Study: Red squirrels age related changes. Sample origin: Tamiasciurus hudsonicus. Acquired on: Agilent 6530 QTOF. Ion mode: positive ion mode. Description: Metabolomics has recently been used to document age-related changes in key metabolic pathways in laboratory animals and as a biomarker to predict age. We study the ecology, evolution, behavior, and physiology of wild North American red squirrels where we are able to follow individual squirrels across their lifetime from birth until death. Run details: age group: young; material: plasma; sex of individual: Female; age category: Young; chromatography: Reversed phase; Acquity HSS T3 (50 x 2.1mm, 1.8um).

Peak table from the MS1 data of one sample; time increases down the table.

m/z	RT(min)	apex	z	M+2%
611.856	14.53	3.6e3	2	-
184.990	14.54	5.5e3	-	-
555.815	14.55	9.5e3	2	-
558.293	14.56	1.1e4	2	-
536.309	14.56	5.1e3	2	-
547.301	14.56	3.5e3	2	-
379.212	14.60	8.9e3	1	-
478.894	14.60	3.5e3	-	-
479.897	14.62	6.2e3	3	-
437.253	14.62	4.0e3	-	-
456.267	14.63	6.3e3	3	-
450.256	14.63	5.3e3	-	-
462.556	14.63	3.3e3	-	-
666.372	14.64	1.6e4	2	-
672.408	14.64	1.0e4	2	-
455.581	14.64	3.8e3	-	-
706.343	14.64	3.7e3	-	-
708.350	14.64	3.6e3	2	-
452.581	14.64	3.6e3	3	-
464.562	14.64	3.6e3	-	-
707.350	14.64	3.3e3	-	-
466.920	14.64	3.2e3	-	-
457.234	14.65	1.5e4	-	-
663.894	14.65	7.6e3	2	-
478.560	14.65	5.2e3	1	-
656.879	14.65	5.1e3	-	-
476.553	14.65	5.0e3	3	-
477.233	14.65	4.6e3	1	87
700.878	14.65	4.1e3	-	-
451.916	14.66	8.7e3	3	-
214.180	14.66	6.9e3	-	-
268.188	14.66	5.8e3	-	-
458.585	14.66	4.0e3	-	-
685.894	14.66	3.7e3	-	-
450.590	14.66	3.4e3	-	-
673.409	14.66	3.2e3	-	-
253.142	14.66	9.7e3	-	-
455.932	14.66	9.7e3	-	-
674.356	14.66	5.2e3	-	-
466.584	14.66	3.8e3	-	-
475.231	14.68	3.5e3	-	-
241.144	14.69	3.8e3	1	-
464.567	14.69	3.4e3	-	-
263.127	14.70	5.9e3	1	-
223.133	14.71	3.6e3	-	-
261.112	14.71	9.5e3	1	-
633.366	14.71	6.7e3	1	-
143.961	14.71	6.1e3	-	-
221.116	14.72	5.2e3	-	-
538.295	14.75	3.3e3	2	-
678.889	14.77	6.2e3	-	-
479.239	14.77	4.6e3	-	-
479.908	14.77	4.3e3	-	-
577.828	14.78	4.9e3	2	-
580.307	14.79	6.2e3	2	-
475.239	14.79	3.8e3	-	-
115.112	14.80	3.5e3	-	-
59.050	14.81	4.3e3	-	-
496.570	14.81	3.4e3	-	-
245.079	14.81	1.5e4	1	-
470.608	14.81	1.3e4	3	-
149.022	14.81	1.0e4	-	-
466.929	14.81	8.6e3	3	-
451.929	14.81	7.8e3	1	-
493.238	14.81	6.9e3	-	-
491.230	14.81	6.8e3	3	-
470.256	14.81	5.6e3	-	-
696.369	14.81	5.1e3	-	-
489.912	14.81	3.3e3	-	-
471.909	14.82	1.7e4	-	-
191.164	14.82	6.8e3	-	-
223.100	14.82	6.6e3	-	-
730.364	14.82	3.2e3	2	-
685.907	14.83	8.1e3	2	-
464.930	14.83	6.5e3	3	-
412.270	14.83	5.6e3	-	-
494.907	14.83	5.3e3	-	-
493.906	14.83	4.8e3	-	-
728.358	14.83	4.1e3	2	-
214.124	14.84	1.6e4	1	-
688.386	14.84	1.5e4	2	-
694.421	14.84	9.6e3	2	-
479.245	14.84	4.9e3	-	-
479.926	14.84	3.6e3	-	-
474.583	14.85	1.5e4	-	-
474.916	14.85	6.2e3	1	-
319.227	14.85	5.5e3	1	-
698.401	14.85	5.4e3	-	-
708.411	14.85	3.2e3	-	-
494.575	14.86	7.8e3	-	-
216.196	14.86	7.6e3	1	-
301.217	14.86	7.3e3	1	-
535.251	14.86	6.1e3	1	19
238.178	14.86	5.4e3	-	-
479.598	14.86	4.5e3	-	-
493.569	14.86	4.4e3	-	-
495.249	14.86	4.2e3	-	-
475.241	14.91	5.5e3	-	-
480.273	14.96	3.9e3	-	-
489.923	14.96	3.6e3	3	-
107.029	14.96	3.3e3	-	-
491.908	14.97	4.5e3	3	-
485.283	14.99	1.8e4	-	-
466.605	14.99	1.4e4	3	-
509.250	14.99	9.4e3	3	-
707.919	14.99	8.5e3	1	-
479.256	14.99	5.8e3	-	-
506.574	15.00	6.4e3	3	-
158.006	15.00	3.2e3	-	-
710.398	15.01	1.5e4	2	-
505.905	15.01	6.9e3	-	-
507.912	15.01	6.7e3	3	-
484.931	15.01	6.3e3	-	-
718.383	15.01	4.6e3	-	-
511.249	15.01	4.1e3	3	-
504.590	15.01	4.0e3	3	-
486.585	15.01	1.9e4	-	-
722.899	15.01	8.8e3	-	-
708.421	15.01	6.3e3	-	-
496.270	15.01	4.0e3	-	-
411.200	15.01	3.6e3	-	-
479.605	15.02	8.4e3	3	-
267.206	15.02	3.6e3	-	-
485.618	15.03	1.2e4	3	-
716.434	15.03	9.5e3	2	-
301.217	15.03	7.1e3	1	-
506.241	15.03	5.9e3	-	-
221.117	15.03	5.7e3	-	-
493.916	15.03	5.0e3	-	-
509.916	15.04	3.5e3	3	-
487.938	15.05	7.6e3	-	-
209.117	15.05	5.9e3	-	-
249.113	15.06	4.3e3	1	-
407.113	15.06	5.6e3	1	-
509.587	15.06	5.1e3	-	-
199.133	15.09	1.4e4	1	-
316.249	15.10	1.0e4	-	-
193.159	15.13	9.2e3	1	-
175.148	15.13	5.8e3	-	-
228.160	15.13	5.4e3	-	-
234.159	15.13	3.6e3	-	-
533.236	15.13	3.3e3	-	-
722.915	15.14	7.4e3	-	-
321.243	15.14	6.1e3	1	-
303.231	15.14	3.6e3	-	-
497.273	15.14	3.4e3	-	-
515.290	15.15	1.1e4	-	-
502.613	15.15	8.2e3	-	-
481.941	15.15	6.8e3	-	-
245.080	15.16	1.0e4	1	-
504.264	15.16	9.4e3	3	-
537.264	15.16	8.8e3	-	-
500.627	15.16	6.8e3	3	-
520.916	15.16	6.2e3	3	-
494.614	15.16	6.1e3	-	-
177.055	15.16	6.0e3	-	-
506.582	15.16	5.1e3	3	-
493.925	15.16	4.7e3	-	-
740.398	15.16	4.7e3	-	-
732.412	15.16	1.3e4	2	-
481.950	15.16	7.6e3	-	-
235.135	15.16	4.6e3	-	-
504.602	15.16	4.2e3	3	-
506.926	15.16	3.6e3	3	-
502.948	15.16	3.3e3	-	-
223.098	15.16	3.2e3	-	-
523.926	15.17	8.7e3	3	-
744.915	15.17	8.3e3	-	-
522.587	15.17	6.8e3	3	-
499.608	15.17	5.7e3	-	-
508.590	15.17	5.6e3	-	-
519.265	15.17	4.9e3	3	-
525.923	15.17	4.0e3	3	-
482.282	15.17	3.2e3	-	-
501.260	15.18	1.8e4	-	-
494.280	15.18	9.2e3	-	-
520.581	15.18	8.0e3	-	-
729.932	15.18	7.9e3	2	-
499.605	15.18	6.2e3	-	-
494.942	15.18	4.2e3	-	-
752.431	15.18	3.2e3	-	-
764.433	15.19	3.6e3	-	-
500.293	15.21	1.5e4	-	-
475.234	15.21	6.1e3	1	-
250.134	15.21	2.0e4	2	-
738.447	15.21	1.1e4	2	-
331.084	15.21	9.3e3	1	25
135.113	15.21	5.1e3	-	-
316.110	15.21	5.1e3	1	-
347.188	15.21	4.3e3	1	-
135.057	15.22	1.8e4	-	-
248.186	15.22	1.8e4	-	-
195.138	15.22	9.3e3	1	-
499.258	15.22	9.0e3	-	-
483.292	15.22	7.7e3	1	-
153.127	15.22	6.1e3	-	-
135.116	15.22	4.6e3	-	-
330.078	15.22	4.4e3	-	-
275.127	15.22	3.8e3	-	-
269.113	15.23	4.1e3	-	-
